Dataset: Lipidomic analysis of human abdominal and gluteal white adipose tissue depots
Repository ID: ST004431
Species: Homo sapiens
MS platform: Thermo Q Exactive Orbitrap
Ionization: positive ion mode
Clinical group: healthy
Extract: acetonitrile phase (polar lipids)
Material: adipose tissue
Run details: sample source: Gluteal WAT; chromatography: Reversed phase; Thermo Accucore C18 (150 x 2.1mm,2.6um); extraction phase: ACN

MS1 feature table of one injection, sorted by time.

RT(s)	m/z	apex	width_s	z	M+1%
634	634.8774	1.2e5	11	-	-
634	415.2730	1.2e5	49	-	-
634	324.2172	1.1e5	22	-	-
634	642.5321	9.3e4	27	-	-
634	420.3197	8.3e4	40	-	-
637	780.6328	4.7e5	19	1	55
637	739.5750	3.8e5	19	-	-
637	838.5586	3.4e5	16	-	-
637	884.5752	2.3e5	11	-	-
637	488.8734	1.3e5	32	-	-
637	425.1352	1.1e5	32	-	-
640	858.5601	3.9e5	21	1	57
640	862.4934	2.7e5	19	-	-
640	850.5405	1.5e5	21	-	-
642	561.4502	3.6e5	21	1	44
642	900.5322	2.1e5	16	-	-
642	535.4340	1.8e5	11	-	-
642	786.0631	1.1e5	19	-	-
645	600.5212	4.5e5	27	1	45
645	593.4190	3.6e5	24	-	-
645	904.4667	3.4e5	13	1	45
645	583.5117	3.3e5	13	-	-
645	762.5447	3.2e5	16	-	-
645	582.5111	2.7e5	21	-	-
645	714.5402	2.4e5	16	-	-
645	853.4685	2.0e5	11	-	-
645	563.4673	1.8e5	11	-	-
645	388.2546	1.3e5	32	-	-
645	950.8024	1.3e5	40	-	-
645	707.6303	1.3e5	11	-	-
645	731.5429	1.0e5	13	-	-
645	571.9310	1.0e5	29	-	-
645	371.3272	9.4e4	110	-	-
648	721.5084	5.4e5	13	-	-
648	742.6306	5.1e5	21	-	-
648	856.5072	4.9e5	19	1	56
648	605.5512	4.5e5	16	1	51
648	607.3931	4.4e5	13	-	-
648	724.5959	3.9e5	11	-	-
648	741.5619	3.4e5	24	-	-
648	343.2960	3.0e5	552	-	-
648	897.6266	2.9e5	11	-	-
648	753.4249	2.7e5	13	-	-
648	638.6110	2.6e5	19	-	-
648	668.6197	2.3e5	19	1	65
648	762.4850	2.1e5	11	-	-
648	1040.6953	1.9e5	11	1	88
648	826.4510	1.5e5	11	-	-
648	637.9708	1.0e5	24	-	-
648	433.3326	8.7e4	21	-	-
650	856.5843	3.2e5	13	1	59
650	924.4952	2.0e5	21	-	-
650	511.4730	1.9e5	40	-	-
650	806.6062	1.8e5	35	-	-
650	528.4998	1.7e5	48	-	-
650	1075.7113	1.4e5	11	-	-
650	972.4547	1.4e5	11	-	-
653	547.4729	2.0e5	13	-	-
653	594.4232	1.3e5	21	-	-
653	277.1287	1.0e5	180	-	-
653	861.5790	1.0e5	13	-	-
656	533.4553	3.5e5	37	-	-
656	415.2733	1.1e5	13	-	-
658	770.5116	5.7e5	11	1	41
658	587.4660	4.4e5	24	-	-
658	613.4811	3.4e5	13	-	-
658	608.5259	3.1e5	19	-	-
658	659.2884	1.7e5	21	-	-
658	565.3885	1.3e5	11	-	-
658	352.2465	1.2e5	54	-	-
658	537.3568	9.9e4	16	-	-
658	272.9450	8.7e4	13	-	-
661	834.5593	2.7e5	11	-	-
661	682.3652	1.5e5	99	-	-
661	331.0028	1.4e5	309	-	-
661	376.3066	1.3e5	484	-	-
661	615.4885	1.1e5	19	-	-
664	858.5990	5.5e5	29	1	53
664	812.4793	3.6e5	11	-	-
664	880.4656	2.4e5	11	-	-
664	862.6319	1.6e5	19	-	-
666	893.5624	4.3e5	13	-	-
666	787.5279	3.3e5	13	-	-
666	787.0698	2.6e5	13	-	-
666	782.0598	2.1e5	11	-	-
666	787.6648	2.0e5	11	-	-
666	731.5433	1.5e5	24	-	-
669	550.2180	4.8e5	13	-	-
669	760.6986	4.5e5	19	-	-
669	760.4728	3.7e5	19	1	40
669	782.5085	3.2e5	19	-	-
669	774.5649	3.0e5	11	2	88
669	790.6122	2.7e5	11	-	-
669	817.0623	2.5e5	13	-	-
669	902.5187	2.3e5	16	-	-
669	935.5289	2.0e5	19	-	-
669	925.5034	1.6e5	16	-	-
669	791.0531	1.4e5	11	-	-
669	527.4040	1.2e5	56	-	-
669	313.2375	1.1e5	29	-	-
672	820.5819	4.5e5	19	2	88
672	986.5285	3.4e5	19	1	54
672	634.5413	2.4e5	19	-	-
672	773.0791	2.2e5	13	-	-
672	1054.5193	2.1e5	11	-	-
672	908.5145	1.9e5	24	-	-
672	639.4970	1.5e5	19	-	-
672	598.5053	1.2e5	13	-	-
672	502.3749	9.3e4	21	-	-
674	759.0724	4.8e5	13	-	-
674	783.6367	4.3e5	32	1	45
674	795.0691	4.2e5	16	-	-
674	917.5614	3.0e5	13	-	-
674	760.7190	2.4e5	16	-	-
674	880.5360	2.4e5	19	-	-
674	811.6672	1.8e5	11	-	-
674	890.5398	1.4e5	21	-	-
674	719.6079	1.2e5	11	-	-
674	269.2478	9.6e4	53	-	-
674	268.2122	9.2e4	56	-	-
677	725.5593	3.5e5	48	-	-
677	892.5252	2.7e5	11	-	-
677	757.0553	1.8e5	11	-	-
677	615.4582	1.4e5	186	-	-
677	377.3265	9.6e4	29	-	-
679	774.5389	3.7e5	13	-	-
679	734.5177	3.6e5	13	-	-
679	768.0796	1.7e5	11	-	-
679	546.4565	1.7e5	11	-	-
679	956.7626	9.8e4	48	-	-
679	363.2283	9.8e4	40	-	-
682	520.5099	5.4e5	13	1	32
682	729.5569	1.5e5	13	-	-
685	637.4693	1.1e5	272	-	-
688	762.5033	4.0e5	13	1	33
688	736.5281	2.6e5	13	1	43
688	804.5847	2.0e5	13	1	77
688	786.7208	1.9e5	16	-	-
688	613.4812	1.2e5	13	-	-
688	363.2931	9.6e4	19	-	-
690	944.5600	5.2e5	16	1	49
690	866.5399	4.8e5	19	-	-
690	706.5751	4.2e5	16	1	36
690	688.5271	3.3e5	19	1	36
690	830.4936	1.7e5	11	-	-
690	781.0862	1.7e5	19	-	-
690	550.6300	1.6e5	32	-	-
690	928.5341	1.4e5	13	-	-
690	906.5523	1.3e5	13	-	-
690	843.5842	8.9e4	24	-	-
693	776.6085	5.2e5	21	-	-
693	880.5069	4.1e5	13	1	71
693	692.5226	2.8e5	13	-	-
693	823.6386	2.2e5	13	-	-
693	948.4926	1.9e5	13	-	-
693	1012.5434	1.6e5	19	1	62
693	825.6166	1.4e5	11	-	-
693	552.1982	1.0e5	1274	-	-
696	786.5043	2.9e5	19	1	74
696	493.3513	2.1e5	216	-	-
698	686.5593	1.5e5	43	-	-
701	430.3773	1.3e5	27	-	-
704	796.5257	2.9e5	21	1	50
704	550.4178	1.2e5	105	-	-
704	565.3887	9.7e4	67	-	-
706	591.4612	1.7e5	11	-	-
706	586.5049	1.3e5	11	-	-
706	369.8882	9.1e4	30	-	-
706	694.4956	7.2e4	30	-	-
706	469.3935	7.2e4	22	-	-
706	270.2797	7.0e4	111	-	-
709	856.5084	2.4e5	16	-	-
709	408.2309	9.9e4	267	-	-
709	356.9100	8.2e4	27	-	-
709	457.2740	7.5e4	205	-	-
709	573.8502	7.4e4	22	-	-
709	571.9333	6.4e4	22	-	-
712	866.5881	1.4e5	13	-	-
712	372.1368	9.6e4	586	-	-
712	593.9446	7.7e4	24	-	-
712	426.8425	6.8e4	19	-	-
712	285.2064	6.7e4	24	-	-
712	615.9576	6.6e4	30	-	-
714	1131.7607	3.4e5	11	-	-
714	834.5603	3.2e5	16	1	45
714	575.4925	3.2e5	14	1	43
714	744.5216	2.3e5	16	1	48
714	430.2443	2.0e5	769	-	-
714	568.5791	1.7e5	14	-	-
714	424.8981	9.7e4	345	-	-
714	692.8343	8.5e4	24	-	-
714	553.3915	8.1e4	102	-	-
717	399.1789	3.8e5	312	1	23
717	822.6370	3.6e5	37	-	-
717	797.6556	2.7e5	32	1	52
717	772.5424	1.7e5	27	-	-
717	1147.7357	1.6e5	11	-	-
717	984.7075	1.2e5	19	-	-
717	504.8607	8.9e4	24	-	-
717	354.8952	7.9e4	27	-	-
